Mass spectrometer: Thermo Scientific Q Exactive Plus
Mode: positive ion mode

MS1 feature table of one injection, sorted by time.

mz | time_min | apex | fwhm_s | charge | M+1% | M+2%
549.0869 | 10.57 | 2.2e6 | 3 | 2 | 71 | -
557.8513 | 10.57 | 2.2e6 | 3 | - | - | -
557.6003 | 10.57 | 2.1e6 | 3 | 2 | 74 | -
544.8301 | 10.57 | 2.0e6 | 3 | 2 | 66 | -
543.5894 | 10.57 | 1.8e6 | 6 | - | - | -
562.6092 | 10.57 | 1.6e6 | 3 | - | - | -
549.8393 | 10.57 | 8.2e5 | 3 | - | - | -
558.3528 | 10.57 | 7.2e5 | 3 | - | - | -
539.3332 | 10.57 | 7.2e5 | 5 | - | - | -
545.5830 | 10.57 | 7.2e5 | 3 | - | - | -
530.5693 | 10.57 | 6.8e5 | 4 | 2 | 71 | -
535.0766 | 10.57 | 6.4e5 | 5 | - | - | -
534.8259 | 10.57 | 6.1e5 | 6 | 2 | 84 | -
539.0823 | 10.57 | 6.1e5 | 6 | 2 | 89 | -
526.3126 | 10.57 | 6.1e5 | 5 | 2 | 50 | -
554.0962 | 10.57 | 6.1e5 | 4 | - | - | -
530.8198 | 10.57 | 5.9e5 | 4 | 1 | 29 | -
743.1310 | 10.57 | 5.8e5 | 3 | 3 | 116 | -
526.5631 | 10.57 | 5.5e5 | 5 | - | - | -
562.8599 | 10.57 | 5.4e5 | 5 | - | - | -
407.2789 | 10.59 | 3.4e6 | 4 | 1 | 28 | -
551.6671 | 10.59 | 8.8e5 | 6 | 3 | 77 | -
576.3583 | 10.60 | 3.2e6 | 8 | 3 | 81 | -
565.0075 | 10.60 | 9.3e5 | 4 | 1 | 20 | -
559.3322 | 10.60 | 8.7e5 | 9 | 3 | 72 | -
519.7972 | 10.60 | 8.4e5 | 5 | - | - | -
548.2984 | 10.60 | 7.5e5 | 9 | 2 | 61 | -
605.3605 | 10.60 | 5.8e5 | 4 | 2 | 60 | -
536.0772 | 10.60 | 5.0e5 | 6 | - | - | -
511.2841 | 10.60 | 4.6e5 | 6 | - | - | -
424.3053 | 10.60 | 4.4e5 | 4 | - | - | -
568.8579 | 10.61 | 2.4e6 | 3 | 2 | 36 | -
560.0939 | 10.61 | 2.3e6 | 3 | 2 | 61 | -
568.6071 | 10.61 | 2.0e6 | 3 | 2 | 77 | -
564.6013 | 10.61 | 2.0e6 | 4 | - | - | -
556.0880 | 10.61 | 2.0e6 | 4 | 2 | 39 | -
560.3450 | 10.61 | 2.0e6 | 4 | 2 | 38 | -
554.3457 | 10.61 | 1.9e6 | 6 | 2 | 65 | -
555.8370 | 10.61 | 1.8e6 | 4 | 2 | 69 | -
564.3501 | 10.61 | 1.8e6 | 4 | 2 | 65 | -
554.5964 | 10.61 | 1.7e6 | 6 | - | - | -
573.6158 | 10.61 | 1.6e6 | 3 | - | - | -
570.6830 | 10.61 | 1.3e6 | 4 | 3 | 83 | -
550.3393 | 10.61 | 8.1e5 | 4 | - | - | -
541.5759 | 10.61 | 7.2e5 | 4 | 2 | 67 | -
550.0888 | 10.61 | 6.9e5 | 6 | 2 | 66 | -
565.1029 | 10.61 | 6.8e5 | 3 | - | - | -
537.5699 | 10.61 | 6.8e5 | 4 | - | - | -
545.8326 | 10.61 | 6.3e5 | 6 | 2 | 85 | -
541.8269 | 10.61 | 6.1e5 | 5 | - | - | -
546.0832 | 10.61 | 6.1e5 | 6 | - | - | -
555.0981 | 10.61 | 5.8e5 | 6 | - | - | -
757.8064 | 10.61 | 5.0e5 | 3 | 3 | 113 | -
537.8206 | 10.61 | 4.8e5 | 5 | 2 | 35 | -
585.3350 | 10.63 | 4.4e6 | 5 | 2 | 58 | -
576.8219 | 10.63 | 1.7e6 | 4 | 2 | 52 | -
568.3083 | 10.63 | 9.3e5 | 4 | 2 | 53 | -
464.2849 | 10.63 | 4.6e5 | 4 | 1 | 29 | -
271.0600 | 10.64 | 7.3e5 | 5 | - | - | -
546.8326 | 10.64 | 5.4e5 | 6 | 2 | 61 | -
547.0840 | 10.64 | 4.6e5 | 6 | - | - | -
583.8699 | 10.65 | 4.6e6 | 3 | 2 | 80 | -
591.0335 | 10.65 | 2.9e6 | 4 | 3 | 91 | -
579.8642 | 10.65 | 2.3e6 | 3 | - | - | -
571.3511 | 10.65 | 2.3e6 | 4 | 1 | 30 | -
575.6075 | 10.65 | 2.0e6 | 3 | - | - | -
565.6028 | 10.65 | 2.0e6 | 6 | - | - | -
567.0943 | 10.65 | 1.9e6 | 4 | 2 | 38 | -
565.3524 | 10.65 | 1.8e6 | 5 | 2 | 66 | -
579.6135 | 10.65 | 1.7e6 | 4 | 2 | 82 | -
566.8433 | 10.65 | 1.7e6 | 4 | 2 | 91 | -
571.1002 | 10.65 | 1.5e6 | 4 | 2 | 92 | -
575.3576 | 10.65 | 1.5e6 | 4 | 2 | 83 | -
584.6222 | 10.65 | 1.5e6 | 4 | - | - | -
585.3582 | 10.65 | 1.4e6 | 4 | 3 | 68 | -
566.3412 | 10.65 | 9.0e5 | 6 | 3 | 94 | -
552.8329 | 10.65 | 7.6e5 | 5 | - | - | -
561.0956 | 10.65 | 7.3e5 | 6 | 2 | 62 | -
548.3256 | 10.65 | 7.2e5 | 5 | 2 | 55 | -
571.8526 | 10.65 | 7.0e5 | 3 | 2 | 97 | -
552.5823 | 10.65 | 6.6e5 | 5 | 2 | 66 | -
561.3468 | 10.65 | 6.5e5 | 6 | - | - | -
580.3693 | 10.65 | 6.3e5 | 4 | - | - | -
548.5762 | 10.65 | 6.2e5 | 5 | - | - | -
557.0900 | 10.65 | 5.9e5 | 6 | - | - | -
576.1090 | 10.65 | 5.8e5 | 4 | - | - | -
556.8393 | 10.65 | 5.7e5 | 6 | 2 | 81 | -
566.1044 | 10.65 | 5.6e5 | 6 | - | - | -
696.3428 | 10.65 | 5.1e5 | 5 | 1 | 39 | -
88.0757 | 10.67 | 2.1e6 | 60 | - | - | -
579.6825 | 10.67 | 1.1e6 | 4 | 3 | 84 | -
574.0073 | 10.67 | 8.1e5 | 4 | 3 | 76 | -
541.3083 | 10.68 | 1.8e6 | 6 | 2 | 47 | -
195.1378 | 10.68 | 1.1e6 | 11 | 1 | 11 | -
570.3116 | 10.68 | 8.2e5 | 7 | 2 | 50 | -
532.7952 | 10.68 | 7.5e5 | 6 | 1 | 18 | -
230.1751 | 10.68 | 6.8e5 | 10 | - | - | -
627.3736 | 10.68 | 6.2e5 | 4 | 2 | 57 | -
213.1484 | 10.68 | 5.5e5 | 12 | - | - | -
594.8762 | 10.69 | 4.4e6 | 3 | 2 | 77 | -
607.3473 | 10.69 | 3.9e6 | 5 | 2 | 60 | -
163.0388 | 10.69 | 2.3e6 | 5 | 1 | 9 | -
582.3573 | 10.69 | 2.1e6 | 4 | - | - | -
590.8704 | 10.69 | 2.0e6 | 3 | - | - | -
590.6196 | 10.69 | 1.9e6 | 3 | 2 | 73 | -
576.6091 | 10.69 | 1.7e6 | 6 | 2 | 43 | -
586.3627 | 10.69 | 1.7e6 | 4 | 2 | 66 | -
582.1064 | 10.69 | 1.6e6 | 4 | 2 | 82 | -
578.1006 | 10.69 | 1.6e6 | 4 | 2 | 41 | -
595.6284 | 10.69 | 1.5e6 | 3 | - | - | -
586.6139 | 10.69 | 1.5e6 | 4 | 2 | 44 | -
577.8495 | 10.69 | 1.4e6 | 4 | 2 | 81 | -
598.8343 | 10.69 | 1.4e6 | 5 | 2 | 61 | -
576.8598 | 10.69 | 1.2e6 | 6 | - | - | -
559.5830 | 10.69 | 6.8e5 | 5 | - | - | -
582.8587 | 10.69 | 6.1e5 | 4 | - | - | -
563.5888 | 10.69 | 6.1e5 | 5 | 2 | 75 | -
568.0962 | 10.69 | 6.0e5 | 5 | - | - | -
563.8400 | 10.69 | 5.9e5 | 5 | - | - | -
558.0904 | 10.69 | 5.0e5 | 6 | 2 | 35 | -
195.0650 | 10.69 | 4.5e5 | 6 | - | - | -
465.8866 | 10.69 | 4.4e5 | 3 | - | - | -
605.7086 | 10.71 | 2.6e6 | 4 | 3 | 94 | -
600.0330 | 10.71 | 1.1e6 | 3 | 3 | 80 | -
590.3206 | 10.71 | 8.6e5 | 5 | 2 | 57 | -
581.0178 | 10.71 | 8.3e5 | 5 | 3 | 84 | -
594.3610 | 10.71 | 8.2e5 | 7 | 3 | 106 | -
588.6822 | 10.71 | 6.3e5 | 4 | 3 | 104 | -
764.4050 | 10.72 | 1.2e6 | 3 | 1 | 38 | -
373.2733 | 10.72 | 8.5e5 | 3 | 1 | 24 | -
747.3783 | 10.72 | 7.9e5 | 4 | 1 | 36 | -
425.0167 | 10.72 | 5.6e5 | 5 | - | - | -
355.2627 | 10.72 | 5.4e5 | 4 | - | - | -
606.1334 | 10.73 | 4.3e6 | 3 | - | - | -
605.8826 | 10.73 | 3.6e6 | 3 | 2 | 81 | -
601.8769 | 10.73 | 1.6e6 | 3 | - | - | -
587.6155 | 10.73 | 1.6e6 | 6 | 2 | 36 | -
606.6349 | 10.73 | 1.4e6 | 3 | - | - | -
593.1129 | 10.73 | 1.4e6 | 3 | 2 | 71 | -
601.6262 | 10.73 | 1.4e6 | 3 | 2 | 80 | -
597.6204 | 10.73 | 1.4e6 | 3 | 2 | 38 | -
587.3647 | 10.73 | 1.4e6 | 6 | 2 | 75 | -
593.3640 | 10.73 | 1.3e6 | 3 | 2 | 44 | -
589.1071 | 10.73 | 1.3e6 | 3 | 2 | 41 | -
597.3694 | 10.73 | 1.2e6 | 3 | 2 | 66 | -
588.8559 | 10.73 | 1.1e6 | 3 | 2 | 89 | -
579.1025 | 10.73 | 6.7e5 | 4 | - | - | -
583.3595 | 10.73 | 6.4e5 | 6 | - | - | -
570.5893 | 10.73 | 6.4e5 | 5 | - | - | -
488.5135 | 10.73 | 6.3e5 | 3 | - | - | -
471.4872 | 10.73 | 5.7e5 | 3 | - | - | -
574.8463 | 10.73 | 5.5e5 | 5 | 2 | 72 | -
574.5953 | 10.73 | 5.4e5 | 5 | 2 | 76 | -
602.3785 | 10.73 | 5.4e5 | 3 | - | - | -
570.3383 | 10.73 | 5.3e5 | 5 | 2 | 75 | -
583.1085 | 10.73 | 5.3e5 | 6 | 2 | 80 | -
488.3130 | 10.73 | 5.2e5 | 4 | - | - | -
606.8856 | 10.73 | 4.9e5 | 3 | - | - | -
471.2865 | 10.73 | 4.8e5 | 4 | - | - | -
471.6877 | 10.73 | 4.8e5 | 3 | - | - | -
474.8926 | 10.73 | 4.5e5 | 3 | - | - | -
592.3243 | 10.75 | 6.4e5 | 8 | 2 | 53 | -
649.3863 | 10.75 | 4.6e5 | 4 | 2 | 61 | -
629.3606 | 10.76 | 3.5e6 | 5 | 2 | 62 | -
620.3842 | 10.76 | 2.4e6 | 4 | 3 | 89 | -
620.8474 | 10.76 | 1.1e6 | 5 | 2 | 64 | -
563.8228 | 10.76 | 7.8e5 | 5 | - | - | -
614.7086 | 10.76 | 7.4e5 | 4 | 3 | 90 | -
595.6930 | 10.76 | 7.0e5 | 6 | 3 | 95 | -
612.3333 | 10.76 | 6.8e5 | 5 | 2 | 66 | -
609.3280 | 10.76 | 5.8e5 | 5 | 1 | 38 | -
609.0331 | 10.76 | 5.1e5 | 5 | - | - | -
603.3581 | 10.76 | 4.9e5 | 10 | 3 | 90 | -
617.1402 | 10.77 | 3.9e6 | 3 | - | - | -
616.8894 | 10.77 | 3.1e6 | 3 | 2 | 86 | -
598.3712 | 10.77 | 1.6e6 | 5 | 2 | 65 | -
598.6220 | 10.77 | 1.5e6 | 6 | - | - | -
612.8836 | 10.77 | 1.5e6 | 3 | - | - | -
497.3190 | 10.77 | 1.4e6 | 3 | - | - | -
497.1184 | 10.77 | 1.3e6 | 3 | - | - | -
617.6417 | 10.77 | 1.2e6 | 3 | - | - | -
608.6269 | 10.77 | 1.2e6 | 3 | 2 | 41 | -
604.3707 | 10.77 | 1.2e6 | 4 | 2 | 39 | -
612.6329 | 10.77 | 1.1e6 | 4 | 2 | 80 | -
608.3757 | 10.77 | 1.1e6 | 3 | 2 | 74 | -
600.1136 | 10.77 | 9.3e5 | 4 | 2 | 47 | -
497.5195 | 10.77 | 8.8e5 | 3 | - | - | -
599.8623 | 10.77 | 8.5e5 | 4 | 1 | 50 | -
604.1194 | 10.77 | 8.5e5 | 4 | 2 | 95 | -
483.6976 | 10.77 | 5.4e5 | 3 | - | - | -
594.1147 | 10.77 | 5.4e5 | 6 | 2 | 65 | -
599.1238 | 10.77 | 5.0e5 | 5 | - | - | -
613.3856 | 10.77 | 4.9e5 | 4 | - | - | -
590.1092 | 10.77 | 4.8e5 | 6 | - | - | -
483.4971 | 10.77 | 4.7e5 | 3 | - | - | -
497.7197 | 10.77 | 4.7e5 | 3 | - | - | -
579.8523 | 10.77 | 4.6e5 | 6 | 2 | 63 | -
589.8585 | 10.77 | 4.5e5 | 6 | 2 | 71 | -
480.2925 | 10.77 | 4.5e5 | 4 | - | - | -
486.9022 | 10.77 | 4.4e5 | 4 | - | - | -
